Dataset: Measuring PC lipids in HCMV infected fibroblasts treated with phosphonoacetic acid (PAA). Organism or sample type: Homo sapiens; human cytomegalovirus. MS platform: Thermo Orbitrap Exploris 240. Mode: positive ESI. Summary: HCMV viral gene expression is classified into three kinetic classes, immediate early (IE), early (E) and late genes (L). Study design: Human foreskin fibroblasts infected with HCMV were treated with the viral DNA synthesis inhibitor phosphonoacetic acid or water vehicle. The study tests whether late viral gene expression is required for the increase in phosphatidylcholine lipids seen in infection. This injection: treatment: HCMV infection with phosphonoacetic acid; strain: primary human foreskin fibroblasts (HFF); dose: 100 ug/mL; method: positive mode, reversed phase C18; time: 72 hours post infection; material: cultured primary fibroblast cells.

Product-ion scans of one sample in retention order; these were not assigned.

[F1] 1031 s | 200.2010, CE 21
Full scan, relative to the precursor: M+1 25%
major [over 33%]	200.201
moderate [8 to 33%]	140.143

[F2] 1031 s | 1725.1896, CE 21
major [over 33%]	157.961 168.269 249.534 260.179 416.833 469.166 664.664

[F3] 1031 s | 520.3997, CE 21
major [over 33%]	102.128 116.924 121.931 195.028 253.129 335.393 376.095 463.427

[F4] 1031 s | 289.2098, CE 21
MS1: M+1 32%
major [over 33%]	88.112
moderate [8 to 33%]	120.939 204.248 215.823

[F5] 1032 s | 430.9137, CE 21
major [over 33%]	158.964
moderate [8 to 33%]	60.081 64.977 430.917
minor [up to 8%]	98.984

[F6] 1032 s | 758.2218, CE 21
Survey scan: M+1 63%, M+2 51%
major [over 33%]	281.052 299.062 300.062 355.070 359.029 415.036 430.090 504.108
moderate [8 to 33%]	80.036 149.045 149.955 173.177 197.783 225.044 239.097 342.018 360.029 381.749 416.037 503.108 613.273 701.316

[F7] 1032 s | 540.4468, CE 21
major [over 33%]	89.060 194.783 300.762 327.202 403.888 540.447
moderate [8 to 33%]	63.990 115.953 143.818 266.790 412.428

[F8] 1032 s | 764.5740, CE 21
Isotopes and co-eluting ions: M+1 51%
major [over 33%]	102.128 103.131
moderate [8 to 33%]	99.125 179.939 294.087 298.761 345.265 682.832 747.983

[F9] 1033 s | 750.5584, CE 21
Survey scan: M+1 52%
major [over 33%]	88.112 750.558

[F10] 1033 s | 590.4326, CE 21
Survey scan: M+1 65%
major [over 33%]	102.128
moderate [8 to 33%]	64.889 219.910 232.257 421.183 570.918 590.432

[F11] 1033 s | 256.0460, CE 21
major [over 33%]	194.009 256.046
moderate [8 to 33%]	125.107

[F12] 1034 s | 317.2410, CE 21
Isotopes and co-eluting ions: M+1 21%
major [over 33%]	102.128
moderate [8 to 33%]	98.887 131.916 166.999 282.796

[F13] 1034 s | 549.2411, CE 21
major [over 33%]	88.911 309.248 397.952 415.171

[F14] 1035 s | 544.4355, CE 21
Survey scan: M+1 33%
major [over 33%]	131.907 142.106 154.160 227.083 469.945

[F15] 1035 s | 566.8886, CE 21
major [over 33%]	63.996 98.866 153.159 154.030 158.964 282.278 282.298 283.282 299.305 300.309 310.309 311.314 327.337 328.341 462.994

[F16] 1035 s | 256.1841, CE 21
major [over 33%]	256.184
minor [up to 8%]	125.107 194.009

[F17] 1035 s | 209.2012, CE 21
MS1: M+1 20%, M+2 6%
major [over 33%]	209.201
minor [up to 8%]	149.023 167.034

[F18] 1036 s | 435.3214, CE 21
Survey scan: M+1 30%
major [over 33%]	435.326
moderate [8 to 33%]	50.030 112.090 121.041 140.065 231.273 349.714 351.900

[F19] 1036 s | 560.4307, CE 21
major [over 33%]	70.552 71.197 87.784 91.283 98.012 145.485 147.648 188.365 270.437 318.550 355.192 464.067

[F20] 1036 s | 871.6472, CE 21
major [over 33%]	209.201
moderate [8 to 33%]	160.139 287.248 556.755 737.376 738.828 739.833 815.910 871.650

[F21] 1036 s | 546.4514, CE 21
major [over 33%]	156.138
moderate [8 to 33%]	59.057 98.119 119.867 120.045 352.909 444.905

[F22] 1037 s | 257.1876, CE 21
major [over 33%]	257.188
minor [up to 8%]	125.108 141.885 194.010 195.013 196.005 199.984

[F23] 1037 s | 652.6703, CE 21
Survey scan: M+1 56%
major [over 33%]	88.112 652.670
minor [up to 8%]	156.102 204.964 277.954

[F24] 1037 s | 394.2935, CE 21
major [over 33%]	80.956 92.946 148.101 149.024 150.027 168.037 209.117 253.155 394.297
moderate [8 to 33%]	77.921 116.967 149.936 238.260 267.744 269.237

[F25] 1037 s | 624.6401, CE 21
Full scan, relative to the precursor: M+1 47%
major [over 33%]	88.112 513.257
moderate [8 to 33%]	97.069 169.948 209.079 225.043 282.103 376.440 494.961 566.573 569.322

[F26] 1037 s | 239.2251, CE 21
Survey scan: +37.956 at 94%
major [over 33%]	102.128
minor [up to 8%]	73.995 88.920 89.894 191.210

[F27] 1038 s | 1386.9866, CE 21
major [over 33%]	166.083 357.402 451.474 631.394 648.934 816.091 1163.498 1320.324

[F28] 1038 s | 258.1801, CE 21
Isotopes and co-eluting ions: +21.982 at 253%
major [over 33%]	258.179
minor [up to 8%]	184.078 196.005

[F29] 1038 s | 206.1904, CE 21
major [over 33%]	206.190
minor [up to 8%]	72.975 90.924 100.030 108.063 125.107 191.142

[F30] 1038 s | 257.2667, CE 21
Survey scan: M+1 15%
major [over 33%]	257.267
minor [up to 8%]	69.895 86.118 102.091 195.012 196.005
